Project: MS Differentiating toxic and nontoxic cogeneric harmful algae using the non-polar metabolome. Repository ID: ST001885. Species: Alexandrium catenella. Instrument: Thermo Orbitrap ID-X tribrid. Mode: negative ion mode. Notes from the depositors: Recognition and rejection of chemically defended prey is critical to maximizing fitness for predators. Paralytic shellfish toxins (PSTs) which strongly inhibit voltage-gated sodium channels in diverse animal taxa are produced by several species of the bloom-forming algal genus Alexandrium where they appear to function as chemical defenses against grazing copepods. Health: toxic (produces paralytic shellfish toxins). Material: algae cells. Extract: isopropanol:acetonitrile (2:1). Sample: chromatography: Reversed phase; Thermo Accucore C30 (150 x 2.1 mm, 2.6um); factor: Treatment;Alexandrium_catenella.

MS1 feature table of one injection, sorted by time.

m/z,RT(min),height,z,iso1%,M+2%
671.200,1.42,1.2e5,-,-,-
325.238,1.42,1.2e5,-,-,-
819.457,1.42,1.2e5,-,-,-
652.297,1.42,1.0e5,-,-,-
817.386,1.42,9.4e4,1,52,-
1055.535,1.43,1.4e5,1,59,-
553.168,1.43,9.8e4,-,-,-
317.116,1.43,8.6e4,-,-,-
580.212,1.43,8.4e4,-,-,-
1016.617,1.44,2.5e5,1,70,-
323.168,1.44,2.1e5,-,-,-
279.164,1.44,1.5e5,-,-,-
813.353,1.44,1.1e5,-,-,-
439.190,1.44,1.0e5,-,-,-
835.467,1.44,9.5e4,-,-,-
671.163,1.44,9.2e4,-,-,-
635.214,1.45,1.4e5,1,48,-
747.371,1.46,3.0e5,-,-,-
645.343,1.46,2.8e5,1,44,-
1051.707,1.46,2.8e5,1,79,47
705.360,1.46,9.1e4,-,-,-
957.520,1.46,9.0e4,-,-,-
683.163,1.46,8.7e4,1,63,-
1037.497,1.47,9.0e4,-,-,-
479.212,1.48,1.3e5,-,-,-
379.156,1.49,1.4e5,-,-,-
197.808,1.49,1.4e5,-,-,-
558.327,1.49,9.6e4,-,-,-
547.269,1.50,2.8e5,-,-,-
312.168,1.50,1.3e5,-,-,-
1011.536,1.50,1.3e5,1,49,-
699.359,1.50,9.5e4,-,-,-
638.254,1.50,8.8e4,-,-,-
721.365,1.51,1.4e5,1,46,-
511.292,1.51,1.3e5,-,-,-
395.259,1.51,1.2e5,-,-,-
623.344,1.51,1.2e5,-,-,-
580.349,1.51,4.0e5,1,31,-
671.274,1.51,3.9e5,1,36,-
653.318,1.51,1.3e5,-,-,-
551.195,1.51,1.2e5,1,50,-
732.405,1.51,1.1e5,1,46,-
1206.701,1.51,9.6e4,-,-,-
873.428,1.51,8.7e4,-,-,-
823.467,1.52,4.0e5,1,45,-
688.425,1.52,1.7e5,1,50,-
534.223,1.52,1.6e5,1,32,-
193.927,1.52,9.0e4,-,-,-
1018.632,1.53,2.3e5,-,-,-
233.155,1.53,1.6e5,-,-,-
1233.840,1.53,1.2e5,1,46,-
548.273,1.53,1.1e5,-,-,-
556.348,1.53,1.1e5,-,-,-
574.286,1.53,8.8e4,-,-,-
536.233,1.54,1.7e5,1,35,-
1055.045,1.54,1.4e5,1,36,46
376.249,1.54,1.4e5,-,-,-
291.161,1.54,9.4e4,-,-,-
671.349,1.55,5.1e5,1,31,-
490.243,1.55,3.3e5,1,33,-
422.255,1.55,3.1e5,1,34,-
751.406,1.55,1.4e5,-,-,-
774.510,1.55,9.5e4,-,-,-
273.017,1.55,9.2e4,-,-,-
496.306,1.56,3.4e5,-,-,-
405.228,1.56,1.4e5,-,-,-
1019.636,1.56,1.2e5,1,50,-
383.280,1.56,1.2e5,-,-,-
498.303,1.56,1.2e5,-,-,-
549.266,1.56,1.2e5,-,-,-
1035.657,1.56,9.1e4,-,-,-
401.255,1.57,1.4e5,-,-,-
413.270,1.57,1.1e5,-,-,-
620.313,1.57,1.0e5,-,-,-
1025.479,1.57,9.2e4,-,-,-
574.320,1.58,4.5e5,1,30,-
343.227,1.58,2.9e5,-,-,-
1004.081,1.58,2.4e5,1,38,71
560.343,1.58,1.8e5,1,37,-
1002.083,1.58,1.5e5,1,52,-
636.291,1.58,1.1e5,-,-,-
213.015,1.58,9.3e4,-,-,-
369.207,1.59,1.5e5,-,-,-
497.309,1.59,9.2e4,-,-,-
355.227,1.60,1.0e5,-,-,-
786.520,1.60,9.3e4,-,-,-
341.212,1.60,9.2e4,-,-,-
353.200,1.61,4.5e5,1,20,-
209.004,1.61,9.8e4,-,-,-
1067.701,1.62,1.6e5,1,61,-
590.354,1.62,9.8e4,-,-,-
505.011,1.62,9.3e4,-,-,-
1097.713,1.63,5.0e5,1,68,28
1051.707,1.63,1.6e5,1,60,30
580.271,1.63,1.2e5,-,-,-
422.230,1.64,3.0e5,-,-,-
473.005,1.64,9.9e4,-,-,-
861.410,1.65,1.4e5,-,-,-
351.008,1.65,8.5e4,-,-,-
192.989,1.66,1.1e5,-,-,-
566.354,1.67,4.3e5,1,30,-
249.150,1.67,1.5e5,-,-,-
1022.505,1.67,1.2e5,-,-,-
569.022,1.67,8.5e4,-,-,-
883.434,1.67,8.4e4,-,-,-
618.960,1.68,2.7e5,-,-,-
771.381,1.68,1.5e5,-,-,-
895.434,1.68,1.3e5,1,53,-
597.339,1.68,1.2e5,-,-,-
405.017,1.68,1.2e5,-,-,-
624.238,1.68,1.1e5,-,-,-
173.436,1.68,1.0e5,-,-,-
358.994,1.68,9.7e4,-,-,-
736.323,1.68,9.5e4,-,-,-
555.007,1.68,8.6e4,-,-,-
451.002,1.68,8.5e4,-,-,-
1146.686,1.68,8.3e4,-,-,-
397.238,1.69,4.9e5,1,29,-
674.352,1.69,4.3e5,1,33,8
397.227,1.69,2.3e5,1,33,-
505.297,1.69,2.2e5,1,30,-
466.295,1.69,2.1e5,1,23,28
464.256,1.69,1.5e5,-,-,-
578.248,1.69,1.4e5,-,-,-
276.992,1.69,9.9e4,-,-,-
250.995,1.69,8.6e4,-,-,-
534.283,1.69,8.4e4,-,-,-
411.254,1.70,2.5e5,1,30,-
612.330,1.70,1.6e5,-,-,-
323.013,1.70,1.1e5,-,-,-
483.009,1.70,9.2e4,-,-,-
294.183,1.71,1.3e5,-,-,-
337.184,1.71,1.3e5,-,-,-
244.986,1.71,8.5e4,-,-,-
546.345,1.72,4.0e5,1,51,-
596.336,1.72,3.7e5,-,-,-
1144.680,1.72,2.4e5,1,74,-
573.283,1.72,2.1e5,-,-,-
441.253,1.72,1.5e5,-,-,-
355.285,1.72,1.2e5,-,-,-
598.333,1.72,1.1e5,-,-,-
720.344,1.72,1.0e5,1,48,-
537.308,1.72,9.6e4,-,-,-
863.499,1.73,3.2e5,1,57,-
1024.521,1.73,8.6e4,-,-,-
774.452,1.74,2.9e5,1,52,-
357.207,1.74,2.4e5,1,24,-
373.010,1.74,1.8e5,-,-,-
1565.964,1.74,1.7e5,-,-,-
711.267,1.74,1.2e5,1,40,-
506.304,1.74,1.1e5,-,-,-
565.047,1.74,9.2e4,-,-,-
583.038,1.74,8.6e4,-,-,-
551.033,1.74,8.4e4,-,-,-
234.150,1.75,4.7e5,1,15,-
608.243,1.75,4.1e5,1,48,-
697.290,1.75,2.9e5,1,47,-
1021.502,1.75,1.9e5,-,-,-
651.376,1.75,1.8e5,1,36,-
455.014,1.75,1.0e5,-,-,-
393.172,1.75,2.8e5,-,-,-
559.312,1.75,1.8e5,1,39,-
485.280,1.75,1.1e5,-,-,-
577.301,1.76,2.3e5,1,50,-
437.023,1.76,9.8e4,-,-,-
647.051,1.76,8.6e4,-,-,-
297.244,1.77,4.3e5,1,19,-
250.145,1.77,3.1e5,1,23,-
399.254,1.77,2.3e5,1,33,-
642.386,1.77,1.2e5,-,-,-
226.995,1.77,1.2e5,-,-,-
369.301,1.77,1.1e5,-,-,-
327.189,1.77,1.0e5,-,-,-
195.811,1.77,8.9e4,-,-,-
180.989,1.77,8.7e4,-,-,-
200.859,1.78,1.9e5,-,-,-
197.808,1.78,1.3e5,-,-,-
168.836,1.78,1.0e5,-,-,-
172.830,1.78,8.3e4,-,-,-
691.349,1.79,3.8e5,1,45,15
170.833,1.79,1.5e5,-,-,-
481.258,1.79,1.4e5,-,-,-
713.951,1.79,1.4e5,-,-,-
520.350,1.79,1.3e5,-,-,-
156.066,1.79,9.3e4,-,-,-
805.326,1.80,2.5e5,1,50,-
731.365,1.80,1.7e5,1,51,-
1023.518,1.80,1.4e5,-,-,-
475.263,1.80,8.4e4,-,-,-
212.911,1.81,9.8e4,-,-,-
857.433,1.82,3.4e5,-,-,-
1039.513,1.82,9.5e4,-,-,-
741.260,1.82,9.4e4,1,65,67
300.992,1.82,9.2e4,-,-,-
369.207,1.83,4.9e5,1,31,-
507.274,1.83,2.6e5,1,34,-
635.307,1.83,1.3e5,1,42,-
608.380,1.83,1.2e5,-,-,-
268.986,1.83,8.5e4,-,-,-
571.288,1.84,1.3e5,1,28,-
367.285,1.84,1.2e5,-,-,-
355.218,1.84,9.7e4,-,-,-
483.201,1.84,9.4e4,-,-,-
564.375,1.85,3.3e5,1,33,-
756.433,1.85,1.7e5,1,40,-
858.437,1.85,1.5e5,-,-,-
829.438,1.85,1.1e5,-,-,-
391.001,1.85,1.1e5,-,-,-
671.200,1.85,8.7e4,-,-,-
332.998,1.85,8.5e4,-,-,-
1049.533,1.86,2.3e5,-,-,-
504.072,1.86,1.9e5,-,-,-
909.449,1.86,1.6e5,-,-,-
502.074,1.87,2.6e5,-,-,-
576.375,1.87,1.4e5,-,-,-
898.972,1.87,1.3e5,-,-,-
441.265,1.87,1.1e5,-,-,-
733.381,1.87,9.4e4,-,-,-
725.379,1.87,8.9e4,-,-,-
861.434,1.88,1.7e5,1,43,-
519.274,1.88,1.2e5,-,-,-
784.994,1.88,1.0e5,-,-,-
411.242,1.88,8.6e4,-,-,-
693.419,1.88,1.5e5,1,52,-
439.286,1.88,1.3e5,-,-,-
1023.732,1.88,1.1e5,-,-,-
536.372,1.89,4.0e5,1,15,-
609.328,1.89,3.1e5,1,41,-
159.975,1.89,1.9e5,-,-,-
299.099,1.89,1.7e5,-,-,-
419.302,1.89,1.5e5,-,-,-
711.488,1.89,1.3e5,-,-,-
861.463,1.89,1.2e5,-,-,-
889.442,1.89,1.0e5,1,67,-
295.228,1.89,8.8e4,-,-,-
1052.552,1.90,1.0e5,-,-,-
767.493,1.91,2.8e5,1,43,-
629.225,1.91,2.2e5,1,37,-
383.223,1.91,1.9e5,-,-,-
385.238,1.91,1.9e5,-,-,-
717.396,1.91,1.8e5,1,47,47
923.465,1.91,1.7e5,1,67,-
935.465,1.91,1.3e5,1,58,-
411.254,1.91,1.0e5,-,-,-
891.457,1.91,1.0e5,-,-,-
156.981,1.91,1.0e5,-,-,-
985.551,1.91,9.2e4,-,-,-
1151.635,1.91,8.9e4,1,83,-
1021.538,1.91,8.6e4,-,-,-
159.979,1.91,8.4e4,-,-,-
367.231,1.92,3.1e5,-,-,-
1263.360,1.92,1.6e5,1,117,65
397.238,1.92,1.6e5,-,-,-
783.162,1.92,1.6e5,1,71,-
1050.537,1.92,1.5e5,-,-,-
439.125,1.92,1.4e5,-,-,-
639.305,1.92,1.2e5,-,-,-
669.296,1.92,9.1e4,-,-,-
737.172,1.93,3.3e5,1,39,-
407.187,1.93,1.6e5,-,-,-
679.407,1.93,1.5e5,-,-,-
353.215,1.93,1.5e5,-,-,-
1293.371,1.93,1.4e5,1,105,68
721.450,1.93,1.2e5,-,-,-
1053.510,1.93,1.2e5,-,-,-
723.430,1.93,9.6e4,-,-,-
739.395,1.93,9.1e4,-,-,-
743.346,1.93,8.9e4,-,-,-
659.155,1.93,8.6e4,1,50,-
681.419,1.94,2.9e5,1,52,-
1247.366,1.94,1.6e5,1,98,60
483.274,1.94,1.1e5,-,-,-
425.270,1.94,1.0e5,-,-,-
683.435,1.94,9.2e4,-,-,-
672.185,1.95,5.0e5,1,27,-
969.556,1.95,3.7e5,1,69,-
536.345,1.95,3.0e5,1,27,-
297.222,1.95,1.7e5,-,-,-
373.111,1.95,1.6e5,-,-,-
747.409,1.95,1.3e5,1,54,-
897.372,1.95,1.2e5,-,-,-
441.138,1.95,9.5e4,-,-,-
343.227,1.96,3.6e5,1,28,-
264.161,1.96,1.8e5,-,-,-
593.359,1.96,1.3e5,-,-,-
501.036,1.96,9.0e4,-,-,-
635.356,1.96,8.8e4,-,-,-
579.026,1.96,8.4e4,-,-,-
1158.552,1.97,3.8e5,1,75,-
1299.540,1.97,3.2e5,1,101,49
299.259,1.97,1.2e5,-,-,-
273.187,1.98,2.4e5,-,-,-
425.327,1.98,1.9e5,1,28,-
757.381,1.98,1.0e5,-,-,-
402.114,1.98,9.2e4,-,-,-
588.375,1.99,4.3e5,1,42,-
417.211,1.99,2.3e5,-,-,-
544.290,1.99,1.4e5,-,-,-
457.296,1.99,1.2e5,-,-,-
888.969,1.99,1.0e5,-,-,-
477.306,1.99,8.4e4,-,-,-
540.331,1.99,9.3e4,-,-,-
699.381,2.00,4.6e5,1,36,-
429.286,2.00,2.7e5,1,27,-
1513.099,2.00,2.2e5,1,90,-
1654.089,2.00,1.8e5,1,100,74
1091.719,2.00,1.6e5,-,-,-
1480.904,2.00,1.2e5,-,-,-
629.348,2.01,4.4e5,1,38,-
476.302,2.01,2.8e5,-,-,-
1796.082,2.01,1.6e5,-,-,-
1480.401,2.01,1.5e5,-,-,-
659.401,2.01,1.2e5,1,43,-
664.323,2.01,1.1e5,-,-,-
648.343,2.01,1.1e5,-,-,-
1796.581,2.01,9.5e4,-,-,-
720.400,2.02,3.2e5,1,31,-
397.332,2.02,3.0e5,-,-,-
771.396,2.02,2.5e5,1,56,-
1305.711,2.02,2.0e5,2,90,-
1550.895,2.02,1.7e5,1,70,-
1307.718,2.02,1.5e5,-,-,-
1551.397,2.02,1.5e5,-,-,-
1083.753,2.02,1.4e5,1,67,-
756.454,2.02,1.0e5,-,-,-
1795.078,2.02,8.7e4,-,-,-
255.233,2.02,8.6e4,-,-,-
709.384,2.03,5.0e5,1,49,-
381.231,2.03,4.2e5,1,18,-
991.035,2.03,2.2e5,-,-,-
573.358,2.03,2.2e5,-,-,-
1235.718,2.03,2.1e5,2,75,-
395.244,2.03,2.0e5,1,39,-
692.459,2.03,1.7e5,-,-,-
717.422,2.03,1.4e5,-,-,-
705.241,2.03,1.4e5,1,43,-
990.532,2.03,1.1e5,1,80,-
618.386,2.04,2.5e5,-,-,-
1051.549,2.04,1.8e5,-,-,-
785.410,2.04,1.4e5,-,-,-
711.315,2.04,1.1e5,-,-,-
450.359,2.04,1.1e5,-,-,-
648.396,2.04,1.1e5,-,-,-
883.452,2.04,9.6e4,-,-,-
705.352,2.04,8.8e4,-,-,-
700.428,2.04,8.8e4,-,-,-
505.303,2.05,5.0e5,1,26,-
887.481,2.05,2.2e5,1,57,-
646.417,2.05,1.5e5,-,-,-
759.396,2.05,1.1e5,-,-,-
370.202,2.05,9.8e4,-,-,-
698.448,2.05,9.8e4,-,-,-
743.341,2.06,1.7e5,1,47,-
580.339,2.06,1.5e5,1,35,-
678.363,2.06,1.3e5,-,-,-
734.186,2.06,1.2e5,1,50,-
1128.541,2.06,1.1e5,-,-,-
1004.544,2.06,1.1e5,1,68,-
879.431,2.06,9.8e4,1,79,-
761.412,2.06,9.3e4,-,-,-
425.258,2.07,4.2e5,1,18,-
683.199,2.07,4.1e5,1,45,-
339.290,2.07,1.9e5,-,-,-
355.227,2.07,1.6e5,-,-,-
173.436,2.07,1.4e5,-,-,-
949.481,2.07,1.3e5,1,41,-
258.216,2.07,1.1e5,-,-,-
684.171,2.07,8.9e4,-,-,-
768.421,2.07,8.5e4,-,-,-
401.005,2.07,8.5e4,-,-,-
725.396,2.08,8.8e4,-,-,-
1269.530,2.09,4.0e5,1,77,37
756.490,2.09,2.6e5,1,50,-
665.325,2.09,2.3e5,1,49,35
773.414,2.09,1.9e5,1,43,-
707.161,2.09,1.9e5,1,43,-
963.496,2.09,1.8e5,1,49,-
395.259,2.09,1.4e5,-,-,-
562.359,2.09,1.2e5,-,-,-
401.254,2.09,1.2e5,-,-,-
1083.490,2.09,1.2e5,-,-,-
692.344,2.09,9.3e4,-,-,-
911.504,2.09,8.8e4,-,-,-
699.195,2.10,4.1e5,1,40,17
257.213,2.10,4.0e5,-,-,-
859.450,2.10,4.0e5,1,54,-
1279.355,2.10,3.0e5,1,95,61
469.285,2.10,2.5e5,1,28,-
413.270,2.10,2.0e5,-,-,-
381.247,2.10,1.9e5,-,-,-
939.383,2.10,1.6e5,-,-,-
885.465,2.10,1.3e5,1,74,-
611.320,2.10,1.2e5,-,-,-
363.221,2.10,1.2e5,-,-,-
790.511,2.10,1.2e5,1,67,-
1315.536,2.10,1.1e5,1,98,-
905.491,2.10,9.9e4,-,-,-
601.029,2.10,9.3e4,3,59,-
657.310,2.10,9.2e4,-,-,-
172.830,2.10,8.7e4,-,-,-
